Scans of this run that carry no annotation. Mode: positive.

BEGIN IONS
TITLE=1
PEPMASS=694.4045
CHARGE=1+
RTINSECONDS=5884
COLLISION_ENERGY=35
497.041 100
499.118 86
498.104 66
234.827 31
660.722 22
279.030 21
322.962 19
325.058 17
237.049 14
454.965 12
323.939 12
456.158 12
235.925 11
311.112 9
END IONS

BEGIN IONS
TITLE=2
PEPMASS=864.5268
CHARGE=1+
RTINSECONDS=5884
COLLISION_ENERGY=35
847.086 100
743.283 39
683.062 31
519.191 5
845.752 5
699.612 5
803.935 5
329.150 4
263.207 4
847.878 4
730.061 4
313.193 4
627.218 4
327.174 4
END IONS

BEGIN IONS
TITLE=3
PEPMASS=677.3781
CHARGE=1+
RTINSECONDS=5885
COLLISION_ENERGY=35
659.149 100
617.428 64
385.330 27
619.408 25
405.139 24
660.052 24
589.227 22
571.370 22
563.296 18
381.191 17
546.503 17
443.091 16
633.515 16
603.259 16
END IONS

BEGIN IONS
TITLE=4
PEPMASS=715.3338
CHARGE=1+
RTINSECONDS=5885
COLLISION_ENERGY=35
697.450 100
654.468 83
696.360 59
525.157 58
491.514 57
657.633 50
299.043 50
499.171 46
397.148 42
665.132 42
671.520 38
573.432 37
655.877 36
417.271 36
END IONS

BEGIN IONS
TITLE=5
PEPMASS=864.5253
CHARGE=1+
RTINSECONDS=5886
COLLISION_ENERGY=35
847.275 100
846.592 62
683.295 43
743.236 36
665.276 14
533.927 11
483.386 11
828.612 10
607.431 9
521.083 9
519.225 9
501.305 9
681.479 8
465.719 8
END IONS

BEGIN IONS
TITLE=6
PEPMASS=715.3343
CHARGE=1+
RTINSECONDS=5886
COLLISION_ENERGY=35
696.603 100
697.573 99
657.672 90
491.251 87
625.319 80
679.295 68
698.545 67
585.250 61
317.069 56
613.345 47
573.139 45
399.276 44
683.329 44
581.679 41
END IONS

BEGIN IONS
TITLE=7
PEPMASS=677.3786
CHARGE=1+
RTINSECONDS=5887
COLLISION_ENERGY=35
659.581 100
617.458 51
658.653 43
631.554 36
619.397 36
519.312 27
455.468 27
643.559 27
493.408 25
573.233 22
323.078 22
557.447 21
585.247 20
444.084 20
END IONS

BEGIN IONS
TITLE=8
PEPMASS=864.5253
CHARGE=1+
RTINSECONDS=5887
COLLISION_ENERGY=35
848.000 100
744.242 25
684.119 19
595.209 16
666.224 16
683.408 10
501.599 10
846.973 10
465.899 9
329.363 8
848.627 8
830.777 7
760.243 7
420.236 6
END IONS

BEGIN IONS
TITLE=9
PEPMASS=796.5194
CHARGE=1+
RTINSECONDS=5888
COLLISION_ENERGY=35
743.406 100
489.410 90
716.439 74
493.159 67
472.579 66
778.381 63
499.739 61
599.298 58
576.861 56
742.659 56
752.444 55
734.129 52
690.504 46
590.313 43
END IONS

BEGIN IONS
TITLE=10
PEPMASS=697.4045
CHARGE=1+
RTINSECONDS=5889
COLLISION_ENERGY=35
498.133 100
499.155 50
500.141 43
497.077 24
235.026 19
236.090 14
661.879 14
268.102 13
237.116 11
311.305 11
369.268 10
312.080 10
661.133 10
366.860 9
END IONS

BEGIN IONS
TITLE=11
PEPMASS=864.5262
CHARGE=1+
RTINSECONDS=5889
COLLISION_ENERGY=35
847.911 100
744.049 68
684.039 61
666.327 44
683.032 42
805.342 33
848.612 22
466.480 20
502.406 19
537.234 12
547.491 12
661.405 12
356.012 12
774.937 11
END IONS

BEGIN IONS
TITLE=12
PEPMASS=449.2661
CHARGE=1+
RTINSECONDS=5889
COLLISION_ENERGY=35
431.133 100
391.373 43
389.364 28
413.267 21
420.258 17
286.926 13
377.371 13
337.356 12
403.228 10
313.364 9
213.187 9
207.213 8
434.490 8
319.235 7
END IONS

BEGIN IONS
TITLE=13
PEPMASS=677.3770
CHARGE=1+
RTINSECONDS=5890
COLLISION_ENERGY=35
661.152 100
660.462 95
629.427 80
646.189 63
659.828 58
632.244 52
634.001 48
327.180 48
620.449 47
347.414 44
451.381 41
618.498 40
645.587 38
590.427 37
END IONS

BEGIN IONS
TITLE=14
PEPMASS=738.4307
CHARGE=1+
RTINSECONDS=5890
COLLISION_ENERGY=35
541.256 100
278.906 21
234.967 21
540.594 15
367.014 12
499.072 11
323.123 10
702.756 8
595.406 8
308.964 8
265.007 6
221.104 5
411.142 3
596.518 3
END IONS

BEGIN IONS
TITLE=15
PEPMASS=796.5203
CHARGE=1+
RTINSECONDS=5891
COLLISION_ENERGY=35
327.253 100
778.835 91
606.327 81
270.146 55
761.847 52
760.993 49
664.142 39
703.279 39
501.446 37
473.154 34
571.259 32
756.653 31
329.122 31
569.526 30
END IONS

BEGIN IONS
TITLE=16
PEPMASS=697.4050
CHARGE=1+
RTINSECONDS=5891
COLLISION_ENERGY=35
498.078 100
499.145 68
497.091 57
500.142 36
234.987 25
661.746 25
235.947 15
324.298 15
278.988 15
237.002 14
455.045 13
457.052 13
322.786 12
266.829 10
END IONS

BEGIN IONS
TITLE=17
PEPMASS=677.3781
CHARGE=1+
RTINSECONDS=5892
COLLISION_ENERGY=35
659.677 100
397.789 68
617.400 65
589.302 53
625.360 53
618.287 45
523.438 43
622.412 42
423.049 41
660.864 40
634.214 36
642.271 34
646.649 34
213.168 33
END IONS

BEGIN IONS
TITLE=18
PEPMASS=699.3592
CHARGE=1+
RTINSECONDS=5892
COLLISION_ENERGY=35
501.178 100
500.162 77
655.634 61
499.219 39
681.523 34
325.165 31
498.341 29
481.359 22
477.368 22
496.854 21
527.389 21
680.666 20
398.919 17
413.002 17
END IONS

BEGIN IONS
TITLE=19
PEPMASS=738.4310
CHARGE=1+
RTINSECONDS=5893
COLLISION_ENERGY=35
541.048 100
234.938 17
278.897 15
322.878 13
367.119 11
498.955 10
595.436 8
702.747 7
309.094 6
265.023 6
411.254 4
221.117 3
493.383 3
352.759 3
END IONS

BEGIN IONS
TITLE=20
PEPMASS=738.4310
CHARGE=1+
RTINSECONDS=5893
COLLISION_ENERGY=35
541.052 100
542.121 72
278.996 29
235.006 29
703.445 15
323.116 11
366.971 11
309.085 11
236.089 10
280.005 9
499.156 6
411.054 6
498.527 6
310.109 6
END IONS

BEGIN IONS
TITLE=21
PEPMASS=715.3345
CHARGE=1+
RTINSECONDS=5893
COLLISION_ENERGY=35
697.640 100
573.293 98
698.716 78
381.330 53
309.161 44
355.130 38
681.185 34
640.043 33
519.592 32
598.347 31
680.584 24
657.673 23
465.435 23
575.492 22
END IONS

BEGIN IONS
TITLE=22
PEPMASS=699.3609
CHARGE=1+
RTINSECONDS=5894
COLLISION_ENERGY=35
498.392 100
500.173 81
501.282 81
662.986 57
499.251 50
655.389 49
680.817 37
681.752 37
662.200 26
656.432 24
610.377 24
324.925 22
611.469 22
237.005 21
END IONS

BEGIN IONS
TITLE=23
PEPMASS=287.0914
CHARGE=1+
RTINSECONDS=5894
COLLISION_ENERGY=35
202.963 100
200.991 5
215.062 3
259.132 3
269.247 2
217.121 1
END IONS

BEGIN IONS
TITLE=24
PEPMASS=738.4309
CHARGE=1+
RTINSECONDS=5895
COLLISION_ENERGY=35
541.202 100
542.171 83
235.077 33
279.083 22
367.049 18
324.098 16
323.111 15
540.554 14
703.120 14
309.054 14
498.748 13
499.940 11
703.980 10
236.103 10
END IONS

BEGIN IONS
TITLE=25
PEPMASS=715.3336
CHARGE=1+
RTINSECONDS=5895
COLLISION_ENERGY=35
697.256 100
519.367 87
655.676 83
573.575 79
381.355 62
699.407 43
370.343 41
627.687 34
531.434 33
615.510 32
681.569 30
563.188 30
373.178 27
411.372 26
END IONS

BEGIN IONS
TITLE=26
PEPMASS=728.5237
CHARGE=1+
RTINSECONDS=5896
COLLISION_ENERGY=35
696.390 100
695.725 12
678.253 8
599.441 6
710.649 4
709.976 4
668.416 3
652.284 2
711.345 2
325.236 1
670.121 1
END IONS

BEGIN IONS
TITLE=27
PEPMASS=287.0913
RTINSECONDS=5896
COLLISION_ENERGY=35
202.990 100
200.992 5
201.918 3
259.150 3
215.086 2
269.202 1
END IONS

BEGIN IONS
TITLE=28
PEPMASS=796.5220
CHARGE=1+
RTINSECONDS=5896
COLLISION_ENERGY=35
635.156 100
478.442 33
607.478 29
765.228 26
315.256 25
415.242 24
283.759 24
387.041 23
501.687 23
466.951 23
389.661 21
667.184 21
721.327 20
779.355 19
END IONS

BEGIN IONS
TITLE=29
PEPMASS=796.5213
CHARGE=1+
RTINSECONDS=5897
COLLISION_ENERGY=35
779.336 100
491.326 46
667.460 45
778.157 42
775.749 39
500.587 28
461.280 28
579.454 27
679.344 27
553.321 26
507.566 25
451.208 25
609.662 24
695.137 22
END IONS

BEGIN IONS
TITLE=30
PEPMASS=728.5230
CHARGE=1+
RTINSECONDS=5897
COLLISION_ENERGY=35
696.217 100
678.223 8
711.222 5
710.382 5
599.543 4
668.443 3
667.284 2
652.257 2
531.523 1
END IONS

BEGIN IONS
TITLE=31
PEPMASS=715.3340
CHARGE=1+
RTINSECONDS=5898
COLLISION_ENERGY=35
699.657 100
698.975 53
657.493 41
453.154 34
519.420 30
599.700 27
643.244 24
583.343 23
547.195 21
585.328 21
565.359 20
299.141 20
491.269 20
531.584 17
END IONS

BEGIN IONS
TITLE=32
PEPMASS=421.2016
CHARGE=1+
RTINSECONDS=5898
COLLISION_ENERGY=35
337.301 100
391.301 66
403.254 60
336.691 27
287.108 18
333.252 18
374.242 15
363.266 14
187.064 11
335.211 10
319.094 10
247.140 10
353.294 8
162.926 8
END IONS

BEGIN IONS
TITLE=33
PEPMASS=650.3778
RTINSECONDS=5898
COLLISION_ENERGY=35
453.110 100
614.774 23
191.046 18
235.024 16
410.947 13
309.117 11
632.443 10
279.003 8
265.128 7
323.043 6
631.507 6
221.095 5
367.235 3
352.755 3
END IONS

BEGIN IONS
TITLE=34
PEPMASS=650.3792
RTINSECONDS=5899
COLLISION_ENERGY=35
453.018 100
614.669 24
235.029 19
191.043 16
278.954 14
411.147 12
308.926 10
322.888 9
264.921 7
632.649 5
353.066 5
221.036 4
219.003 4
631.749 4
END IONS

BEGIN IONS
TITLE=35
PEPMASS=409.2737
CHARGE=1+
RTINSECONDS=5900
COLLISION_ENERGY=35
391.381 100
349.267 16
390.320 16
335.415 16
287.214 15
221.217 14
251.211 14
321.120 13
229.136 12
223.182 11
213.228 11
237.153 11
309.186 11
300.342 9
END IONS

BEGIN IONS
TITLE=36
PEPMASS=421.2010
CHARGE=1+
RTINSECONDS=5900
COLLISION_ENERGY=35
337.178 100
403.297 56
363.233 25
391.283 22
287.069 22
187.193 17
375.235 16
353.238 15
374.384 14
319.331 13
361.216 11
384.891 9
335.339 9
175.035 9
END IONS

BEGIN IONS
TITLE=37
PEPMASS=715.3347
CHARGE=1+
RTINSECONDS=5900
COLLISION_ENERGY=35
699.281 100
520.056 43
583.438 35
700.374 22
471.332 22
655.612 19
698.296 19
663.633 18
505.442 18
453.216 18
685.358 17
681.379 16
657.268 16
551.237 16
END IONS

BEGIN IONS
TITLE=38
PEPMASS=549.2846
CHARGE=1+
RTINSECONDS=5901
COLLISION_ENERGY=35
531.443 100
530.649 77
298.361 63
491.049 35
301.155 32
489.395 31
513.198 29
191.052 28
341.166 27
323.181 22
475.396 21
369.181 21
254.977 19
403.400 17
END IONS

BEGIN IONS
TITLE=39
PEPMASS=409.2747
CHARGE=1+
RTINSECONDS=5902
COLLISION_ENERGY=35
391.093 100
201.074 21
300.209 18
351.268 17
321.216 17
287.297 14
229.136 14
363.330 13
347.202 12
142.057 10
373.246 10
221.044 10
391.911 8
277.238 8
END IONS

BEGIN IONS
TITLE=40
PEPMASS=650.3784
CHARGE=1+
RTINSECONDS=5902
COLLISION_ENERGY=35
271.044 100
519.106 60
453.095 14
454.172 14
565.040 6
475.136 4
433.072 4
234.955 3
615.124 3
616.064 3
190.917 3
501.136 2
412.011 2
278.815 2
END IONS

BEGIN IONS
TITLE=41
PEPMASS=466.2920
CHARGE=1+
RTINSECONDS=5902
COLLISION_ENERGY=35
430.328 100
447.657 98
448.379 95
434.241 81
402.274 65
311.382 54
241.162 49
437.059 49
218.034 38
379.261 37
340.244 35
354.034 27
239.227 22
422.496 21
END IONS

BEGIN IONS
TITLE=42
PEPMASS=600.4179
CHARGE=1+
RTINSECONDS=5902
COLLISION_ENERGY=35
582.482 100
516.396 81
411.281 30
540.354 29
415.334 21
507.839 21
298.274 21
583.295 19
515.469 18
469.215 15
264.291 15
557.581 15
468.432 15
447.275 15
END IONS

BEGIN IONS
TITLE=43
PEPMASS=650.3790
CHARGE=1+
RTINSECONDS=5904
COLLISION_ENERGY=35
271.082 100
519.054 67
453.073 49
454.143 19
234.993 8
190.927 7
614.871 7
564.974 7
410.906 6
279.057 6
433.155 5
475.040 5
615.885 3
322.894 3
END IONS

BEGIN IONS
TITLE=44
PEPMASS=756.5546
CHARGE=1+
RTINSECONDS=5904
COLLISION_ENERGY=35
703.614 100
737.621 71
576.268 71
739.536 68
654.398 66
655.155 64
698.462 63
499.386 63
568.392 62
505.335 61
696.518 55
313.136 55
564.424 50
559.748 47
END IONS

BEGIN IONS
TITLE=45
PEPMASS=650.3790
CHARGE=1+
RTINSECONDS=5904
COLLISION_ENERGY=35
272.139 100
520.106 98
271.035 79
453.026 51
455.135 43
454.073 36
519.197 26
234.963 19
616.953 19
411.025 11
191.019 10
566.163 10
633.690 9
278.863 8
END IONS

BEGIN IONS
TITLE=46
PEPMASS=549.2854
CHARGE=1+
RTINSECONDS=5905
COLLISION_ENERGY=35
531.457 100
301.072 39
298.363 39
489.500 33
461.507 27
191.004 27
530.423 26
243.176 22
475.244 21
514.257 18
491.237 18
207.249 15
495.245 15
401.396 14
END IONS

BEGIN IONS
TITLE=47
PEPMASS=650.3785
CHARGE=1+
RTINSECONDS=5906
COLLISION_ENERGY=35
272.070 100
520.128 93
271.083 92
453.050 75
455.181 59
454.077 37
519.269 29
616.823 27
234.989 18
190.915 15
279.023 14
411.095 13
566.057 11
615.937 10
END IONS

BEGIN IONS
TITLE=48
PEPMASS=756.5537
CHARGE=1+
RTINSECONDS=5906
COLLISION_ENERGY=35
738.815 100
696.002 85
421.222 72
737.936 67
683.486 63
594.137 61
237.097 56
669.162 51
506.945 42
575.323 40
599.369 39
310.260 37
598.274 33
505.193 32
END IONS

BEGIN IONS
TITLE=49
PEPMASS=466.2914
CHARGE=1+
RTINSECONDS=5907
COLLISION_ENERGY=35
448.415 100
438.161 27
305.236 23
422.498 17
430.422 15
406.316 14
298.317 13
449.142 12
322.167 10
293.281 9
239.286 8
300.785 7
242.136 7
412.270 6
END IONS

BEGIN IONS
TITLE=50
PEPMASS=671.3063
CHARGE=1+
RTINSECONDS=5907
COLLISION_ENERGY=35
653.654 100
613.859 70
583.266 60
538.651 55
537.351 52
398.904 48
524.124 44
397.298 44
451.070 35
541.614 32
345.182 31
499.358 31
611.502 28
652.930 27
END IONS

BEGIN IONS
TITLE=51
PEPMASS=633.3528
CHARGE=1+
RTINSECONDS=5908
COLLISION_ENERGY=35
615.353 100
573.218 44
589.153 43
575.619 33
383.242 30
443.276 27
311.230 24
517.423 22
389.217 21
587.104 21
545.455 20
577.401 20
597.996 18
601.477 17
END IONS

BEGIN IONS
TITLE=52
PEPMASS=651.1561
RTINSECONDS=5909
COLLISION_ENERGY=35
453.057 100
271.144 25
614.777 18
235.062 16
519.044 13
410.945 13
190.975 11
279.044 10
309.057 7
265.005 7
452.424 7
322.969 6
352.755 4
221.141 4
END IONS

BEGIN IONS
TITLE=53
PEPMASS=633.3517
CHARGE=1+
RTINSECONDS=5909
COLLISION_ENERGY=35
615.260 100
573.438 73
575.410 28
445.208 27
577.521 24
545.617 22
597.200 20
351.394 19
297.282 18
442.974 17
517.267 16
427.236 15
486.981 14
405.269 13
END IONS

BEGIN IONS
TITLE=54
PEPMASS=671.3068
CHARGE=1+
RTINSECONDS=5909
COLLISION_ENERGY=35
653.483 100
652.484 76
597.313 55
583.293 53
613.577 39
309.274 28
379.281 27
427.453 24
378.397 23
239.207 22
611.468 21
579.298 21
381.118 20
244.070 19
END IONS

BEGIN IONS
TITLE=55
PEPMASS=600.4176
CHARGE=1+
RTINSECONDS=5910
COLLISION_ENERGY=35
516.424 100
582.183 53
583.269 45
515.741 45
411.299 41
564.560 34
410.440 33
427.672 26
585.519 25
253.193 24
557.560 24
529.539 23
470.346 23
393.401 21
END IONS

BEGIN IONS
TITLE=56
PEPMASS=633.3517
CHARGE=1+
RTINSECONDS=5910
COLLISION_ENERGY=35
616.443 100
617.326 21
576.556 17
379.023 15
546.208 14
438.044 14
253.319 14
501.100 13
475.707 13
590.489 12
239.136 10
574.278 10
285.225 10
215.130 10
END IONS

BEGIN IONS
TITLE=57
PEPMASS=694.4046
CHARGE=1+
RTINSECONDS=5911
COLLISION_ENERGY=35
497.065 100
234.914 22
658.844 12
322.983 12
278.955 11
454.984 10
309.080 8
265.009 6
221.091 5
367.160 4
262.969 2
352.930 2
411.046 2
676.801 2
END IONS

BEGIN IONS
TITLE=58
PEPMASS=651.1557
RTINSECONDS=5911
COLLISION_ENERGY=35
453.043 100
614.739 17
271.115 17
235.021 15
191.057 14
410.905 11
519.085 10
309.119 9
278.952 9
323.097 6
264.980 5
367.054 4
221.146 3
352.856 3
END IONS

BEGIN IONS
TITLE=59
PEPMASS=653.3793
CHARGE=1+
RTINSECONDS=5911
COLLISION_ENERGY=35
454.091 100
455.029 77
456.026 74
271.171 63
273.186 60
272.067 50
521.185 45
520.215 43
453.163 42
617.927 35
635.469 34
519.283 23
234.976 18
412.052 17
END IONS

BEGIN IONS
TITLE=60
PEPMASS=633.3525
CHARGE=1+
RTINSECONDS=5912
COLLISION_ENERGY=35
616.406 100
394.251 62
574.172 43
617.172 41
598.991 39
250.283 25
404.494 24
515.710 24
428.906 23
358.296 21
492.082 19
377.997 17
328.900 16
354.287 16
END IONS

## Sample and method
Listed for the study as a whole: Petroselinum crispum, blank sample
Mass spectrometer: LTQ-FT (Thermo Fisher Scientific)
This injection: cultivar: Paramount; tissue: shoot; treatment: greenhouse grown, 15N labeled; organism: Petroselinum crispum
Dataset: LC-MS analysis of parsley
